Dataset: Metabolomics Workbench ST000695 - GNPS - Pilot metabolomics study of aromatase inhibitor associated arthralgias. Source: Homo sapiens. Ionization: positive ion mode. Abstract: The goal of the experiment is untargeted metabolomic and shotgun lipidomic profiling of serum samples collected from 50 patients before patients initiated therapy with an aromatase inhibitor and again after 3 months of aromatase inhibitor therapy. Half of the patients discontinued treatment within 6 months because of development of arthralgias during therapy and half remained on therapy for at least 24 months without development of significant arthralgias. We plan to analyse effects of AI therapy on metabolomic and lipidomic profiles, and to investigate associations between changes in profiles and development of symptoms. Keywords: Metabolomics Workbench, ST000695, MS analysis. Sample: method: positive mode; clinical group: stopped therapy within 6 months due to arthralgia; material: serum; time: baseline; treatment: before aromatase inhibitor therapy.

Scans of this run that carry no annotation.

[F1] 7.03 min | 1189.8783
184.072 19
760.580 18
770.601 25
771.601 32
772.602 25
782.573 25
783.557 6
784.576 6
786.598 100
787.597 54
788.610 19
806.581 6
808.580 30
809.579 11
810.592 55
811.593 25
832.590 7
1189.872 41

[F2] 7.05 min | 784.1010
124.999 3
184.073 100
185.077 4
760.587 3
761.579 6
762.590 6
763.583 3

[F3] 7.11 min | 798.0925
124.998 2
184.073 100
185.077 8
506.361 2
603.534 4
625.513 10
626.521 6
749.504 14
750.514 10
786.594 93
787.599 71
788.599 4
789.602 5
790.606 2
798.089 20

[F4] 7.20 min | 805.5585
184.074 95
185.077 20
195.036 24
253.088 78
254.090 19
502.327 37
506.356 34
622.489 33
663.436 28
746.491 23
747.602 100
765.470 22
775.591 15
782.577 21
783.585 17
786.603 85
787.607 34
788.613 27

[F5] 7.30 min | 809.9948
125.000 2
184.074 100
185.075 3
604.538 4
626.516 11
750.509 13
750.558 4
786.593 6
787.605 17
788.609 12
789.599 6
791.639 4

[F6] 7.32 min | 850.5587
162.953 2
184.073 35
185.073 2
343.187 2
763.614 2
768.579 2
790.503 25
791.493 44
792.589 4
847.908 2
850.556 100

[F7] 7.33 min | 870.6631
184.073 10
812.614 100
870.663 18

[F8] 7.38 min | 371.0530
59.063 10
88.935 3
116.969 32
184.852 7
195.035 89
268.949 4
268.962 3
293.005 14
311.004 16
329.013 24
371.057 100

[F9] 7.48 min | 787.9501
125.000 3
184.073 100
185.076 25
186.077 6
769.644 4
785.125 2

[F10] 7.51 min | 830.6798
184.074 13
689.585 2
772.617 100

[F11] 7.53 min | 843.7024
184.073 17
785.649 100
843.701 16

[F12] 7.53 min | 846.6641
184.073 11
788.613 100
846.655 25

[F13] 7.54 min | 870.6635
184.073 11
812.616 100
870.660 24

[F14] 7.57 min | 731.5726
125.002 2
184.073 100
338.276 4
339.277 3
572.578 14
589.542 3
589.561 4
590.561 89
713.596 8

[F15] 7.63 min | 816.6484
184.073 100
185.076 20
186.078 7
758.565 95

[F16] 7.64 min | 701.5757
59.063 14
184.070 6
337.277 1
339.294 1
429.362 2
538.486 1
575.495 1
701.578 100

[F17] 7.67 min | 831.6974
184.073 26
773.643 52
831.690 100

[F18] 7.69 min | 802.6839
184.074 80
185.077 15
186.078 11
264.268 3
282.276 4
318.308 3
604.598 5
622.611 42
640.622 100
744.585 20
759.530 4
784.668 6
795.636 5

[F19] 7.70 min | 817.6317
184.074 11
185.077 2
186.077 1
758.536 1
758.568 1
759.572 21
761.592 1
800.664 1
815.002 1
815.060 1
817.636 100

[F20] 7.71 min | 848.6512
184.073 13
789.615 2
790.620 11
848.650 100

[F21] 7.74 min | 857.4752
116.967 2
184.073 21
195.036 44
798.633 2
799.659 97
857.478 100

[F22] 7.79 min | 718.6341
83.084 4
100.113 100
184.074 87
195.039 5
319.201 7
320.200 5
321.210 4
369.346 6
658.519 5
716.251 6
716.348 4

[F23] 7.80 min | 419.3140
71.087 5
127.148 4
149.023 15
162.945 8
262.253 8
275.168 6
314.980 16
402.359 13
410.313 27
419.312 100

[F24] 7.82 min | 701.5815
59.062 12
184.075 9
686.424 10
701.573 100

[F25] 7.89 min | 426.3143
101.060 2
104.106 1
118.921 1
136.926 1
162.944 6
180.961 3
184.070 2
217.143 1
222.028 3
240.031 1
240.051 1
264.271 11
265.165 1
288.936 1
409.264 1
409.285 7
417.313 14
426.318 100

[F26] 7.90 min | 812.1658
184.073 100
626.584 12
627.587 6
628.589 12
631.630 7
652.591 6
653.606 7
750.576 20
751.582 14
752.574 12
776.593 18
777.581 11
787.666 50
788.671 46
793.673 24
809.645 70
810.651 49
812.164 38

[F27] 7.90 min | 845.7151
184.073 16
787.588 3
787.665 100
845.716 14

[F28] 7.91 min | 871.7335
184.073 15
813.682 100
871.732 16

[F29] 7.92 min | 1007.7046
184.073 11
813.682 100
1007.708 23

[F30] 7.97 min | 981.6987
184.073 12
787.666 100
981.693 22

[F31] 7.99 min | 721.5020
59.064 6
184.076 1
580.534 13
721.505 100

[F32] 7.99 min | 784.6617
184.073 42
219.177 2
236.238 4
264.269 23
282.279 3
574.596 2
586.590 15
588.603 2
604.600 45
622.616 8
643.590 4
725.509 4
766.652 100
782.068 3
784.654 47

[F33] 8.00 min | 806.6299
184.074 64
361.271 18
387.285 11
446.334 17
484.282 3
604.592 8
623.488 6
665.556 3
665.578 3
665.601 9
747.486 9
748.621 100
771.413 3
803.968 3
804.096 6

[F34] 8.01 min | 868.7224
184.072 12
792.670 6
810.597 100
868.730 29

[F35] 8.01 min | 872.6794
184.074 14
813.582 3
813.680 6
814.612 4
814.685 100

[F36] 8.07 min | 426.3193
59.051 2
86.097 1
101.060 1
162.949 7
180.955 1
222.021 1
262.257 11
264.266 4
409.281 7
409.298 1
409.400 1
417.314 10
426.321 100

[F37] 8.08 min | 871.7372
184.073 14
813.682 100
871.737 12

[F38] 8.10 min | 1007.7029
184.074 11
813.682 100
1007.709 21

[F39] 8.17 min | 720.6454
100.113 25
184.074 20
253.251 2
263.261 5
321.194 3
339.214 2
369.351 3
579.527 64
602.576 3
602.586 5
603.600 15
621.606 3
660.495 9
703.483 2
720.642 100

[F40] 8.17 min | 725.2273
59.063 19
427.006 30
427.019 13
473.032 14
621.034 45
643.526 55
643.555 16
725.220 100

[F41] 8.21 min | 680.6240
59.063 12
439.206 6
495.264 23
551.322 22
607.392 30
663.450 100

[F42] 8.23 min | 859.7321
184.074 15
801.680 100
859.729 16

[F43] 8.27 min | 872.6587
184.073 6
185.077 1
689.580 5
812.655 1
813.572 14
813.619 1
813.665 2
813.699 2
814.621 5
814.680 46
823.693 1
872.648 100

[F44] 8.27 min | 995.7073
184.073 11
801.679 100
995.713 20

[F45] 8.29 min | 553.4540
195.035 1
262.258 1
550.624 11
551.706 1
551.854 1
553.455 100

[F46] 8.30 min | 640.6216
264.272 4
282.278 4
283.271 3
300.288 2
318.297 4
339.286 4
340.292 9
340.358 3
341.296 4
383.324 2
604.591 8
604.621 3
605.536 41
605.600 3
622.611 43
623.352 2
623.532 3
640.621 100

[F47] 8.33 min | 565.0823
116.968 2
195.036 21
268.948 3
310.995 6
329.008 13
353.040 3
371.053 100
565.084 9

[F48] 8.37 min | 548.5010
107.050 16
149.060 39
163.113 6
167.070 21
205.122 3
219.175 3
419.351 96
475.413 100
531.476 14
548.500 73

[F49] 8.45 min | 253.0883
59.063 40
88.938 2
114.952 2
116.969 59
134.979 5
152.991 2
195.036 100
253.089 12

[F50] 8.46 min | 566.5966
59.063 19
195.028 7
195.039 2
264.266 5
265.266 3
265.283 2
366.303 8
371.046 10
372.051 8
476.308 14
549.509 2
550.628 62
566.592 100

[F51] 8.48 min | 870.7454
59.062 4
184.073 14
185.075 2
264.262 5
632.644 8
676.620 6
778.578 2
794.616 2
794.666 17
794.708 5
812.608 75
812.669 7
812.690 3
837.677 4
837.732 3
838.709 5
852.706 3
870.740 100

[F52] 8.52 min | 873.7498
184.074 15
815.697 100
873.748 19

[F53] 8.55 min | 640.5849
339.288 16
341.305 18
605.547 100
623.557 4
640.583 19

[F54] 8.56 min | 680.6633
59.063 12
495.265 2
551.326 3
604.603 4
607.382 3
607.416 1
622.619 1
663.449 11
680.661 100

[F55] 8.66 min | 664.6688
59.063 12
278.284 3
279.286 4
280.290 2
297.297 1
395.257 1
496.265 2
552.329 2
606.615 3
608.392 2
628.627 3
629.534 2
629.560 2
644.626 1
646.637 23
647.542 4
647.665 4
664.668 100

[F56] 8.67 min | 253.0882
59.063 46
88.937 2
116.969 57
134.980 4
195.037 100
253.089 11

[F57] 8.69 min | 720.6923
59.064 10
100.114 1
184.072 3
579.533 20
644.628 4
718.390 2
720.690 100

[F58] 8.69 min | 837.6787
654.608 14
778.604 23
837.676 100

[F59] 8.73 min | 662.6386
252.272 2
264.269 19
278.284 13
282.278 5
296.294 2
614.616 2
626.616 7
644.629 100
662.640 26

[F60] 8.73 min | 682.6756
59.064 10
264.269 13
265.271 8
282.280 3
283.284 3
488.952 3
497.263 4
553.340 3
601.595 7
601.635 2
609.406 7
618.619 8
619.617 100
636.634 4
637.632 27
664.623 3
665.460 21
682.678 100
